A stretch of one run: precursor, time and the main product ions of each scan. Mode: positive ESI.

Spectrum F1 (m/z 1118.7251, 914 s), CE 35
801.656 100

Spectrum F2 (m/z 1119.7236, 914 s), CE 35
768.639 76
892.254 100
1009.938 36
1092.819 38

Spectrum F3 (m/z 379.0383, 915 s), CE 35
310.024 35
310.997 100

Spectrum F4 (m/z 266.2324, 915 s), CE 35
166.108 16
167.129 11
174.001 7
202.074 60
225.028 5
237.923 100
239.163 6
248.225 9
250.102 7
251.048 16

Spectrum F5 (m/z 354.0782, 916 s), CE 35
130.120 4
177.134 9
208.016 12
225.015 100
279.113 10

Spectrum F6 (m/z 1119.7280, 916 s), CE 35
457.085 62
649.456 45
815.505 19
837.663 100
877.535 25
986.813 43
990.391 22

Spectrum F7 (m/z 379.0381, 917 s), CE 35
309.976 30
310.974 100

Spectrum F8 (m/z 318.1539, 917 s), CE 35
121.085 19
156.015 9
179.053 9
180.066 79
187.134 33
205.016 100
229.119 60
247.150 81
265.031 96
301.025 14

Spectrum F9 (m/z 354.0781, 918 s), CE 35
130.134 3
177.116 7
207.943 12
225.001 100
279.092 12

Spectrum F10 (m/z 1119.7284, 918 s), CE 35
588.098 30
736.581 100

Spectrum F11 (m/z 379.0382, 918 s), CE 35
309.959 31
310.941 100

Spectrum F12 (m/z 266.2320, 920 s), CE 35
166.015 13
192.069 6
202.019 61
219.845 5
238.045 100
239.064 10
248.022 7
248.980 7
249.949 13
250.923 21

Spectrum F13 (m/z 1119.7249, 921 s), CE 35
988.768 100

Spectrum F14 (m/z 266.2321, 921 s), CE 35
173.949 5
192.047 4
195.010 6
201.943 52
221.137 6
223.132 7
238.100 100
248.118 11
249.281 11
251.072 18

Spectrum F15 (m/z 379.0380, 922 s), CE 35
309.956 31
310.963 100

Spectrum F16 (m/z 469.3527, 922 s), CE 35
303.260 21
309.859 25
329.802 38
337.232 26
340.224 100
422.870 30
441.110 32
451.288 35
453.904 41
459.834 44

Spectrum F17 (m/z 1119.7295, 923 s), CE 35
742.071 100

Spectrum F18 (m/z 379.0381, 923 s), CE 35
309.977 33
311.079 100

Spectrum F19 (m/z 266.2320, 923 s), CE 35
118.964 6
138.153 14
166.187 10
167.069 7
201.988 53
225.082 9
237.976 100
248.054 13
249.179 28
251.139 33

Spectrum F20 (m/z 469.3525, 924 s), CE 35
227.222 27
340.227 100
391.286 38
393.941 85
397.958 28
407.186 36
417.665 39
421.173 29
451.086 61
458.357 39

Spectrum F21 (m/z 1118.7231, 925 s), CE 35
1100.511 100

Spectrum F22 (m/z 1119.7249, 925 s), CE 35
668.569 100
779.407 69

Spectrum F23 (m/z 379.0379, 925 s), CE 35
309.999 32
311.047 100

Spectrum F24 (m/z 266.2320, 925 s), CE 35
166.121 11
174.101 12
202.088 64
222.262 6
237.919 100
238.938 9
248.064 9
249.086 41
250.090 7
251.076 32

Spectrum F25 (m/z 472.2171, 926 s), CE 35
251.149 100

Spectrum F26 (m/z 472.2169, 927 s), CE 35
251.136 100

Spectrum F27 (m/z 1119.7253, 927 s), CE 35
1050.778 100
1092.875 25

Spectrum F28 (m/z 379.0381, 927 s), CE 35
310.016 31
310.997 100

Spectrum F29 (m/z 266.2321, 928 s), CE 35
166.100 11
167.141 6
174.141 6
202.018 57
238.071 100
239.098 7
248.097 9
249.086 19
250.009 10
250.886 39

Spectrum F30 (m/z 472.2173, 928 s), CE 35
251.139 100

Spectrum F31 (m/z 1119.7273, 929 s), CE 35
571.391 100
659.501 97

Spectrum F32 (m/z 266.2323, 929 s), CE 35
136.052 4
166.038 13
167.219 7
174.219 7
202.059 45
238.059 100
248.094 10
249.153 16
250.136 8
251.106 34

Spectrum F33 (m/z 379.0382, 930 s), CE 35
310.018 31
310.993 100

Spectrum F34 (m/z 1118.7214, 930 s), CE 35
1020.581 100

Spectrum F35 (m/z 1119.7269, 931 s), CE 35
534.916 47
870.347 100

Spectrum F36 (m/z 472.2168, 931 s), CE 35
251.139 100

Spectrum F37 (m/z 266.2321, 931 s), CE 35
166.150 13
167.160 11
173.984 9
202.046 63
225.008 7
238.010 100
248.079 13
249.133 14
250.127 8
251.091 44

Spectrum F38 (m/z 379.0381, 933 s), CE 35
310.069 43
311.043 100

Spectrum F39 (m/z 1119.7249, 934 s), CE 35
889.453 100

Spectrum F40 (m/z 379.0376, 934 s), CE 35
309.975 31
310.956 100

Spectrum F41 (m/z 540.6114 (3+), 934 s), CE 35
327.278 30
379.281 52
410.017 18
440.322 21
451.223 19
481.336 24
523.168 37
736.445 100
808.408 48
1221.616 51

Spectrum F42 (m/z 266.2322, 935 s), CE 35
166.088 20
167.118 9
174.129 11
202.071 57
203.137 5
225.131 11
237.961 100
248.315 11
249.255 30
251.139 24

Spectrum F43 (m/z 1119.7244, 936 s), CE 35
588.718 18
855.580 17
1019.557 28
1075.613 100
1099.910 23

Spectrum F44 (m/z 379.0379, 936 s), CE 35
310.149 39
311.041 100

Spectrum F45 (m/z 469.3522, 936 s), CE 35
162.000 55
301.123 31
340.033 98
350.228 42
418.439 73
423.313 79
425.172 73
439.261 35
446.926 32
451.160 100

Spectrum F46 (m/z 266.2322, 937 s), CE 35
166.110 15
174.054 9
202.003 41
223.122 6
237.928 100
238.994 6
248.041 12
249.153 30
250.016 6
251.083 16

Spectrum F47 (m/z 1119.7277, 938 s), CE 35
642.633 88
649.319 61
877.986 51
894.720 97
916.718 86
987.409 100
1075.705 58

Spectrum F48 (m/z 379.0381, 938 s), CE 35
310.003 32
310.983 100

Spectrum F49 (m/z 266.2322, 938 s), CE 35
166.154 10
167.206 6
202.082 56
203.054 6
222.989 5
237.950 100
243.109 6
248.102 6
249.117 19
250.944 20

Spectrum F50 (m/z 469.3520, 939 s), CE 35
179.037 45
242.834 17
340.113 100
374.994 24
382.924 19
394.148 30
412.913 30
451.426 71
452.216 24
460.235 16

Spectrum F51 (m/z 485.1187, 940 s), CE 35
179.166 6
199.161 3
280.975 11
308.101 11
339.081 5
356.147 100
410.109 34
467.097 27

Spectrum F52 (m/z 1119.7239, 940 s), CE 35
640.210 100
951.352 10
1034.035 30
1101.095 48

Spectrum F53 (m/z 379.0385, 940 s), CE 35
310.051 41
310.988 100

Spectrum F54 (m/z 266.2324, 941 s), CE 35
165.983 12
174.132 9
202.032 55
202.979 7
222.173 9
237.973 100
248.035 8
248.945 6
250.117 14
251.062 20

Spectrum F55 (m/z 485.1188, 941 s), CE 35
179.158 7
281.097 11
308.219 8
321.974 5
339.214 4
356.028 100
410.060 33
467.135 24

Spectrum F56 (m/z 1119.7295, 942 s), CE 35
765.169 100
789.974 36
838.872 15
855.673 38
987.380 99
1074.287 23

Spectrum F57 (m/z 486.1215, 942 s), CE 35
179.118 7
281.051 6
282.133 8
309.189 6
340.141 5
356.040 40
357.045 100
410.332 9
411.181 42
468.097 33

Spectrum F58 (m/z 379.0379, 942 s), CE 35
309.982 33
310.966 100

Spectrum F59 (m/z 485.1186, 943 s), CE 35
179.140 7
281.079 8
308.140 11
322.074 4
339.076 5
356.131 100
410.116 33
467.144 20

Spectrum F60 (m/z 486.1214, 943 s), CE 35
179.126 8
281.051 6
282.130 9
309.208 5
340.180 6
356.042 49
357.091 100
410.060 11
411.061 41
468.117 30

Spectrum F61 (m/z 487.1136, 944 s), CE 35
179.111 7
283.011 8
308.093 5
341.074 4
356.160 11
357.239 20
358.079 100
411.232 4
412.166 30
469.121 19

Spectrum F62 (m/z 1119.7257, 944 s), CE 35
509.331 39
855.266 34
894.639 100
914.174 28

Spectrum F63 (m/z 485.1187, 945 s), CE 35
179.105 5
281.113 10
308.177 10
322.111 4
339.089 5
356.074 100
410.139 33
467.096 21

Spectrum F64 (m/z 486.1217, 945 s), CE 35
179.165 7
282.118 7
308.102 6
309.193 8
323.183 6
356.097 56
357.059 100
410.184 9
411.134 36
468.054 34

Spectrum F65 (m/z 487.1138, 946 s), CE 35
179.202 6
283.139 10
308.087 7
356.108 12
357.194 35
358.040 100
411.081 8
412.146 39
468.326 8
469.116 25

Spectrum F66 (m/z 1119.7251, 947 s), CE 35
509.128 77
1089.557 100

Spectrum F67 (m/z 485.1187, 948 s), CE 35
179.173 9
256.140 3
281.125 7
308.006 12
322.158 4
339.023 6
356.009 100
410.138 29
467.128 21

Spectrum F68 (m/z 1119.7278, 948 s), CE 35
910.427 27
1101.555 100

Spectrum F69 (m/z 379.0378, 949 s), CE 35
309.911 28
310.935 100

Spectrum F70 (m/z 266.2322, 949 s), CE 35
166.041 15
166.950 5
175.084 5
201.916 71
224.985 8
237.986 100
248.191 6
249.019 14
250.151 16
250.986 20

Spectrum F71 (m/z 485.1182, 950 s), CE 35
179.119 5
274.077 3
281.092 11
308.158 9
322.113 5
339.164 5
356.084 100
410.099 36
467.073 23

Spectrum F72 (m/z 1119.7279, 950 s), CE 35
675.006 100
1083.410 94

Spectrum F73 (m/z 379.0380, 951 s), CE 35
309.977 30
310.949 100

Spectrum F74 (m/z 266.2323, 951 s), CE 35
166.064 13
174.190 7
202.048 80
203.002 15
223.101 7
238.044 100
247.832 10
249.049 14
250.184 9
251.140 47

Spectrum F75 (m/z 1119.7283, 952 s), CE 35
606.562 41
963.645 16
1006.500 100
1043.275 60
1076.519 25

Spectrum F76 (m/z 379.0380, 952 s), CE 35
310.011 32
310.999 100

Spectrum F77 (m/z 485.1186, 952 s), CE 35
179.171 8
281.030 9
308.160 8
322.156 5
339.157 6
355.997 100
410.088 30
467.127 22

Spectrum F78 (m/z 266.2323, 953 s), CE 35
166.042 11
167.133 7
174.021 10
202.014 51
203.147 7
238.024 100
248.121 10
249.146 9
250.002 10
250.954 21

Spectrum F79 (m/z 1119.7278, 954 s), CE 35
926.989 86
1005.500 100
1006.114 97
1087.461 82
1090.001 14

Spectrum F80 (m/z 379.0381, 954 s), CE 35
309.981 33
310.989 100

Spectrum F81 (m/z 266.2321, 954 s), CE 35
166.023 6
167.123 7
195.061 6
202.067 93
225.192 5
237.931 100
248.188 8
249.170 8
250.068 19
251.087 19

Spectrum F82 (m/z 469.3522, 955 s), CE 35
207.142 43
307.088 41
308.092 49
355.231 52
409.392 39
413.082 50
417.841 67
423.024 49
427.740 100
429.003 65

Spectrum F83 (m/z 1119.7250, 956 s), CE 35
647.515 30
672.726 30
751.382 30
768.489 100
914.073 17
1021.516 22
1083.456 70

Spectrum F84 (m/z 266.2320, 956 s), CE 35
167.127 13
174.041 14
201.949 54
208.969 7
238.118 100
239.092 9
248.088 10
249.196 17
250.163 18
251.052 33

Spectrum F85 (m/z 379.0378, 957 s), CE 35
309.997 31
310.982 100

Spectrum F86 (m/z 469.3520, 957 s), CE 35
251.220 55
307.974 86
339.904 65
420.281 43
422.775 38
428.221 43
429.297 47
432.878 42
460.154 100
460.784 45

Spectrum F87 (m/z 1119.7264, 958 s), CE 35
667.460 79
1091.693 22
1101.856 100

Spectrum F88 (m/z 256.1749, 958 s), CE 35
239.080 100

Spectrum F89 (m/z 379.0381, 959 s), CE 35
309.961 31
310.945 100

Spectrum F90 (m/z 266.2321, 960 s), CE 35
166.095 11
167.015 6
202.110 80
222.965 7
224.974 9
238.024 100
248.122 14
249.131 25
250.121 15
251.071 36

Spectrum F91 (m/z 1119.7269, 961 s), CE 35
607.155 53
666.103 53
838.558 100
877.785 25
1091.689 46

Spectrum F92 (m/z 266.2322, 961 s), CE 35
166.063 13
167.056 7
174.110 10
202.044 61
238.020 100
239.080 13
248.242 10
249.123 13
250.137 24
251.107 39

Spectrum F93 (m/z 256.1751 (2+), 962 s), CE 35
88.179 79
102.194 62
116.189 23
130.226 17
186.213 27
214.399 22
215.234 31
233.061 16
238.123 14
239.249 100

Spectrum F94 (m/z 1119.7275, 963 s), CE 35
536.633 13
610.486 23
957.679 72
1035.481 100
1092.796 66

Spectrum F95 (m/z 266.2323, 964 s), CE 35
166.158 17
167.137 7
174.082 8
202.052 75
223.056 9
237.925 100
248.174 15
249.108 22
250.040 13
250.968 34

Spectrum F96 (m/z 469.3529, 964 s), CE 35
340.052 67
396.104 71
402.058 48
405.054 55
432.344 100
433.303 53
440.985 68
441.838 58
452.399 57
454.963 50

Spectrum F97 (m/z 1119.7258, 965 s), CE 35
554.370 34
1032.952 100

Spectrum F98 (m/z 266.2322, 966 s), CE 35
166.130 9
167.113 7
174.166 10
202.039 51
238.045 100
239.068 8
248.107 23
249.116 36
250.158 16
251.062 39

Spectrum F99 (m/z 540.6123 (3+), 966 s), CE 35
256.887 48
411.940 35
498.886 63
509.392 41
529.113 100
605.229 43
616.460 33
736.354 58
745.680 48
943.431 46

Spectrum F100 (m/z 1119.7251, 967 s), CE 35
911.295 100
955.795 56

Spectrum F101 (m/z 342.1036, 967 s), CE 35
114.049 9
132.144 12
162.122 8
180.093 100
274.091 12
324.135 7

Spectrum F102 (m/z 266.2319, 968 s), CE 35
165.953 17
167.107 10
174.069 8
202.111 51
222.030 8
237.942 100
248.165 28
249.057 13
250.095 16
251.054 37

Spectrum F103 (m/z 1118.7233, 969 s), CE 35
609.172 100

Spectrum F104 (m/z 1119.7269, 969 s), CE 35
828.697 74
910.805 99
988.680 100
1075.658 49
1087.473 93

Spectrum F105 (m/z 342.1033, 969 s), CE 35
114.076 7
132.062 17
162.066 9
180.057 100
273.998 12
324.071 7

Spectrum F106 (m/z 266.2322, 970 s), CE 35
166.069 11
167.209 4
174.106 6
202.081 47
238.018 100
239.170 5
248.012 8
249.111 15
249.956 11
250.925 29

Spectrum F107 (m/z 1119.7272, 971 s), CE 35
606.984 64
915.874 96
949.078 32
1021.937 100

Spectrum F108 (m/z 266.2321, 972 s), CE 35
166.158 14
174.106 9
202.054 47
222.069 8
223.163 7
237.924 100
239.115 11
248.056 11
250.187 9
251.083 47

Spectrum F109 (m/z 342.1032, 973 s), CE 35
114.095 7
132.089 19
163.183 20
180.095 100
274.087 42
323.375 3
324.050 24
324.782 42

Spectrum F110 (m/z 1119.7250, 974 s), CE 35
718.485 100
863.158 93
927.138 51
1091.565 50

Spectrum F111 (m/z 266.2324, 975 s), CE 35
138.065 7
166.177 12
167.105 8
202.089 46
222.161 8
238.097 100
248.190 15
249.151 10
249.979 27
250.970 50

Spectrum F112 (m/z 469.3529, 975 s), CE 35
252.195 56
363.271 36
376.150 42
381.015 61
404.868 65
409.844 47
412.763 42
441.017 57
451.163 100
459.985 46

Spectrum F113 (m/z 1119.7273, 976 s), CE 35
722.688 91
749.742 74
1101.585 100

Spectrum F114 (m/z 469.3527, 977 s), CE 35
220.846 46
306.892 33
367.890 42
380.422 51
388.136 44
423.312 44
441.539 32
450.964 100
452.353 53
459.988 67

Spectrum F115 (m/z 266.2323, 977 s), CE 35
166.134 8
167.010 8
202.087 48
224.749 8
225.941 8
237.994 100
248.042 12
249.170 19
250.122 18
250.983 45

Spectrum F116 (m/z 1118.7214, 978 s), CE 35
487.463 100

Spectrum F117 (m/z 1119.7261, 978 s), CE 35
455.404 17
962.083 100

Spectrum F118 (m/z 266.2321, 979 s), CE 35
166.198 8
167.209 8
174.021 6
192.059 9
202.167 43
238.015 100
239.114 8
248.991 22
250.216 21
251.138 36

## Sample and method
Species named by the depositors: Brassica oleracea var. capitata
MS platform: LTQ-FT (Thermo Fisher Scientific)
Sample: organism: Brassica oleracea var. capitata; tissue: leaf; cultivar: Teruyoshi
Study: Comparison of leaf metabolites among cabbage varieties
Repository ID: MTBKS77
